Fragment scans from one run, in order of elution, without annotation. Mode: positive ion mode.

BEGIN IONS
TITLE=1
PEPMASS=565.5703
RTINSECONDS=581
80.946 7
82.943 7
137.064 5
145.027 5
184.888 12
235.132 6
257.119 5
281.298 8
282.279 100
283.283 33
299.304 36
300.306 6
310.312 78
311.317 14
327.340 22
328.340 7
562.343 5
END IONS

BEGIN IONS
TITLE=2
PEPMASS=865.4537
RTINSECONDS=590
194.088 5
696.526 7
697.539 100
698.541 51
699.542 20
END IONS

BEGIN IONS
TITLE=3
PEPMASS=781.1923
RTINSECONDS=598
149.049 4
223.061 6
224.064 6
225.039 3
266.994 3
281.049 3
283.048 4
285.011 4
297.084 5
300.063 10
301.060 4
342.768 3
355.070 28
356.070 13
357.068 16
359.029 9
361.029 3
371.098 7
372.101 6
373.093 10
417.021 3
429.089 8
430.095 4
431.091 9
432.088 5
446.120 3
504.125 4
781.189 100
END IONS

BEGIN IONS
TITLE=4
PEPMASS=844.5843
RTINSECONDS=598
117.092 6
190.906 7
233.177 8
245.162 6
269.146 6
293.134 6
302.205 8
311.150 6
342.776 7
429.281 6
754.915 6
783.193 8
784.171 6
842.154 8
844.577 100
END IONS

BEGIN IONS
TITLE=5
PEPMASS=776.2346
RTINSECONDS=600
149.044 5
223.063 31
267.001 8
281.051 16
285.012 11
297.084 20
299.062 30
300.063 9
301.060 5
341.015 14
355.071 100
356.071 44
357.070 23
359.029 28
360.028 8
361.028 9
371.101 40
372.101 16
373.099 10
374.092 7
415.036 8
429.089 27
430.088 8
431.083 9
445.122 18
446.121 9
503.111 6
504.115 5
END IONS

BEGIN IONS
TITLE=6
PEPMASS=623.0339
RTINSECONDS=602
287.951 3
289.944 5
290.927 5
331.957 7
351.962 4
353.953 5
373.965 4
393.968 16
413.977 7
415.973 12
455.986 16
457.988 4
475.996 13
477.990 25
478.993 4
540.005 78
541.010 9
558.014 27
602.023 3
623.031 100
END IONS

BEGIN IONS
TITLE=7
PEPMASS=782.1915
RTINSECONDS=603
167.054 8
223.061 16
224.066 8
235.038 8
281.050 8
285.017 8
299.062 9
301.056 10
355.068 23
356.074 11
357.066 18
358.071 15
361.027 8
375.074 9
376.115 8
430.088 8
433.090 10
481.245 8
605.402 8
780.076 8
782.184 100
END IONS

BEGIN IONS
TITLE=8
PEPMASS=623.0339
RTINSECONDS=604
269.935 4
351.958 5
393.970 16
395.963 4
413.979 8
415.976 12
455.984 12
475.992 15
477.990 31
540.007 80
541.007 10
558.022 27
559.015 4
623.031 100
END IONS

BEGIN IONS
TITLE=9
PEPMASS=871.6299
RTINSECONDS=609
101.096 65
117.091 61
190.900 52
206.143 45
295.115 58
302.208 100
511.258 48
680.156 54
700.501 45
701.517 58
871.624 58
END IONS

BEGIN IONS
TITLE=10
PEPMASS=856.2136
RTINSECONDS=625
223.065 24
225.062 18
281.051 18
299.063 34
300.062 17
301.061 21
343.016 11
355.071 100
356.070 75
357.068 99
358.068 30
359.029 20
359.069 11
360.027 13
361.026 21
371.100 60
372.101 37
373.099 40
374.097 22
429.088 19
430.092 21
431.090 44
432.084 20
445.118 16
446.122 17
447.121 17
448.119 11
856.206 60
END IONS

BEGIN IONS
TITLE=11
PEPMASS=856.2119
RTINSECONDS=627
73.047 10
223.063 17
225.060 14
281.051 19
299.063 33
300.062 18
301.062 24
355.070 78
356.072 71
357.069 100
358.070 20
359.030 25
360.033 11
361.026 17
371.100 53
372.105 33
373.097 51
374.096 25
375.094 10
417.035 10
429.089 17
430.088 26
431.088 27
432.083 13
445.122 12
446.119 17
447.122 17
856.205 75
END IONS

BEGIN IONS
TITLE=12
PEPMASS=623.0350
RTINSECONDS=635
125.991 4
289.940 4
331.956 4
333.955 5
351.960 7
352.948 6
354.939 4
393.973 20
413.980 8
415.972 11
416.951 4
455.986 20
457.980 5
475.995 21
477.990 31
478.992 4
540.005 91
541.006 11
558.016 28
602.022 4
621.420 4
623.033 100
END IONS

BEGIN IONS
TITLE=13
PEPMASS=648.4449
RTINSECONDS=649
177.130 6
244.170 5
251.093 5
293.206 5
311.153 5
323.141 5
380.248 6
387.236 6
409.276 5
438.284 11
438.795 7
519.262 5
648.441 100
END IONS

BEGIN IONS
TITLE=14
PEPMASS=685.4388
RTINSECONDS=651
115.963 10
123.041 15
216.920 5
233.177 9
237.115 10
251.132 7
323.148 6
356.053 5
361.166 5
370.204 6
404.344 7
424.197 6
683.630 10
685.432 100
END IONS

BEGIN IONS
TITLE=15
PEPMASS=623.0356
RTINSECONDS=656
82.946 5
123.041 10
158.964 5
185.950 5
267.121 6
295.116 5
309.956 5
311.149 6
311.948 10
331.954 12
351.959 5
352.954 7
370.966 5
391.972 5
393.973 10
413.976 12
415.977 11
455.989 7
475.983 7
477.987 39
495.997 4
540.007 100
541.014 19
558.017 30
559.012 6
620.393 5
621.293 5
623.030 84
END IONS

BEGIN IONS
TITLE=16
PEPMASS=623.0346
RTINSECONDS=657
90.977 4
137.059 4
186.966 4
237.109 7
287.946 7
290.922 4
291.942 7
292.920 7
331.960 5
333.951 6
351.962 5
393.965 11
413.976 4
415.973 13
416.954 4
456.011 4
457.987 4
476.002 9
477.991 29
537.995 5
540.006 64
541.003 5
557.962 4
558.018 28
602.034 5
619.436 4
621.423 6
623.035 100
END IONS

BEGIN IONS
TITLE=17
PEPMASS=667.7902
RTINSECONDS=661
80.948 7
206.894 5
209.121 5
216.921 6
235.169 5
267.127 5
351.221 11
395.312 6
419.194 5
425.210 5
429.094 6
458.304 7
497.283 5
665.421 5
667.786 100
END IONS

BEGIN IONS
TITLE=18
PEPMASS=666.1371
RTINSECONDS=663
247.831 76
311.142 68
327.148 58
362.923 57
367.175 66
383.258 55
389.267 56
409.269 77
447.284 100
527.270 68
663.415 65
663.449 100
664.372 58
664.484 76
END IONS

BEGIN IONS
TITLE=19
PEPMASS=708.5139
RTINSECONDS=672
82.944 6
156.989 7
216.922 7
217.044 5
271.117 6
296.865 6
315.189 6
368.980 5
435.194 6
495.268 23
496.275 13
538.203 6
551.328 67
552.334 15
553.346 7
607.390 100
608.399 47
609.401 9
610.397 8
663.452 88
664.457 37
665.450 6
705.515 11
708.519 6
END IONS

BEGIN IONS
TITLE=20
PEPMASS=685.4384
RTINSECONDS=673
685.333 1
685.435 100
END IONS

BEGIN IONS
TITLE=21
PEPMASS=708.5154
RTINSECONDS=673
495.265 34
496.272 11
551.331 48
552.328 23
553.337 7
607.392 100
608.394 39
663.453 65
664.459 39
665.464 8
END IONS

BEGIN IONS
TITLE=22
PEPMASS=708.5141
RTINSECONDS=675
439.205 8
495.268 57
496.268 13
497.286 4
551.329 94
552.333 34
553.337 6
607.390 100
608.396 38
609.393 8
663.453 79
664.457 36
665.455 8
708.512 4
END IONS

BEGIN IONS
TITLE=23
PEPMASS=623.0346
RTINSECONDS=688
80.947 21
90.977 11
113.911 8
137.056 9
216.923 18
218.917 12
226.953 35
237.113 13
253.104 9
263.158 10
267.112 8
287.947 9
289.940 10
290.934 9
351.960 8
393.970 18
395.968 9
413.974 9
415.978 10
455.995 20
475.998 15
477.989 33
540.008 89
541.005 18
558.018 14
623.031 100
END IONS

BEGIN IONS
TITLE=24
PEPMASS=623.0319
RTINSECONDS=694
148.985 13
158.968 21
161.020 8
163.002 12
179.071 12
197.081 13
216.926 14
226.953 19
246.919 9
269.936 9
293.134 9
355.066 9
366.997 8
415.968 14
416.967 14
417.245 8
455.983 23
457.981 9
475.996 19
477.988 21
540.005 65
541.004 8
558.013 12
559.525 8
619.445 12
621.382 8
621.455 8
623.030 100
END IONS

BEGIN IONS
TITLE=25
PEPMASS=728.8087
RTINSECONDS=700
216.924 8
218.926 4
226.949 9
251.091 4
283.119 5
305.127 4
385.189 6
428.936 5
685.435 100
686.439 51
687.441 17
688.442 5
706.812 4
END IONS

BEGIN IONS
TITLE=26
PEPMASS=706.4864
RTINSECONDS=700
209.089 4
216.919 9
226.951 9
243.943 4
244.164 4
247.831 4
288.943 5
294.938 5
295.148 6
319.108 4
321.134 4
377.018 4
409.269 5
430.910 4
443.229 4
487.815 4
537.296 4
607.380 6
621.416 4
663.461 13
664.458 8
665.464 6
703.408 8
704.347 4
704.500 13
706.483 100
END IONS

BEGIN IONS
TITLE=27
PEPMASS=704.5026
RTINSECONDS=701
216.923 81
226.948 97
351.177 38
362.922 69
365.151 43
371.099 40
372.098 43
430.913 86
505.320 41
509.313 45
525.346 46
607.388 84
663.458 100
701.368 41
704.510 63
END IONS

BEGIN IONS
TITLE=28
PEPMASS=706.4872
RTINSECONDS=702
169.046 6
186.125 7
211.950 6
216.927 9
226.953 10
237.106 6
247.167 7
273.182 8
329.166 6
362.924 14
389.247 6
430.912 11
437.882 7
551.322 7
663.315 7
663.453 46
664.455 11
664.956 7
679.457 5
703.461 6
703.545 7
704.424 9
704.502 25
706.483 100
END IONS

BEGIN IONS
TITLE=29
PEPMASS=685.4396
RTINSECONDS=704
123.042 7
158.967 3
181.085 3
184.888 2
216.928 3
226.953 6
237.115 2
682.500 3
683.429 3
685.439 100
END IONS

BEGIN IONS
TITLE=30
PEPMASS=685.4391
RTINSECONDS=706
216.926 5
226.949 9
271.115 2
295.148 2
334.987 2
352.898 2
682.991 2
683.633 3
685.435 100
END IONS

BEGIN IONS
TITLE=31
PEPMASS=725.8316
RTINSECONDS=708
216.924 14
226.952 8
302.979 7
334.843 5
337.162 5
663.453 5
685.435 100
686.440 59
687.448 16
706.471 7
723.390 6
723.482 8
725.836 8
END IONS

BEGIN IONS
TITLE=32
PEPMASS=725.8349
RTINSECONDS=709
158.966 5
226.953 7
354.900 5
383.167 5
398.198 4
420.878 10
453.204 5
590.946 5
685.433 100
686.438 38
687.445 6
723.168 7
723.377 6
723.449 5
725.832 11
END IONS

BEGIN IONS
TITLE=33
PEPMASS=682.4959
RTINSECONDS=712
218.919 67
226.951 100
277.155 32
322.968 42
341.156 36
481.249 50
496.205 37
607.387 37
608.402 34
663.446 51
679.546 45
680.425 47
682.492 83
END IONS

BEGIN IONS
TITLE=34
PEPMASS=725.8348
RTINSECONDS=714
216.923 8
226.950 9
352.895 8
354.893 6
420.891 6
467.310 8
685.434 100
686.443 41
687.446 14
725.825 36
END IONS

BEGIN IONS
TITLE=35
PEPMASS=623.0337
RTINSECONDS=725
90.976 14
158.965 12
216.926 22
226.951 42
254.928 7
268.985 6
282.887 5
289.941 6
290.923 4
351.954 8
352.900 6
373.967 5
393.970 12
413.973 6
414.978 8
415.973 7
455.989 11
475.998 11
477.995 20
540.008 85
541.009 9
542.020 5
558.017 20
559.028 5
621.420 5
623.030 100
END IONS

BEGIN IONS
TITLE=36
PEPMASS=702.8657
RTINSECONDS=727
90.977 6
158.963 22
226.952 100
228.955 5
294.938 6
362.926 21
430.912 7
END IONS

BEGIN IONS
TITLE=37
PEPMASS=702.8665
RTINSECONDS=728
90.976 8
158.964 14
226.952 100
294.938 7
362.925 21
430.914 11
END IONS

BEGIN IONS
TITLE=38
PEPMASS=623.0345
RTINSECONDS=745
289.945 5
331.957 7
351.960 6
393.972 13
413.977 12
415.972 9
455.986 15
457.987 5
475.994 12
477.991 25
540.007 71
541.010 9
558.019 23
623.032 100
END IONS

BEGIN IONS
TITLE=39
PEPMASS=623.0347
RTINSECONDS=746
289.944 5
331.953 5
351.964 7
393.971 13
413.978 9
415.972 8
455.987 14
457.987 5
475.991 12
477.991 32
540.006 83
541.011 11
558.016 26
559.015 4
623.032 100
END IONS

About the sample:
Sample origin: Homo sapiens
Acquired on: maXis
Preparation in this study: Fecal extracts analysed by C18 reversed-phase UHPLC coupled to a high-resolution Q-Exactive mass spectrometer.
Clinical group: ulcerative colitis
Material: feces
Dataset: IBD Severity Part 2 Human Samples
Tags: Human, IBD, Fecal, Serum
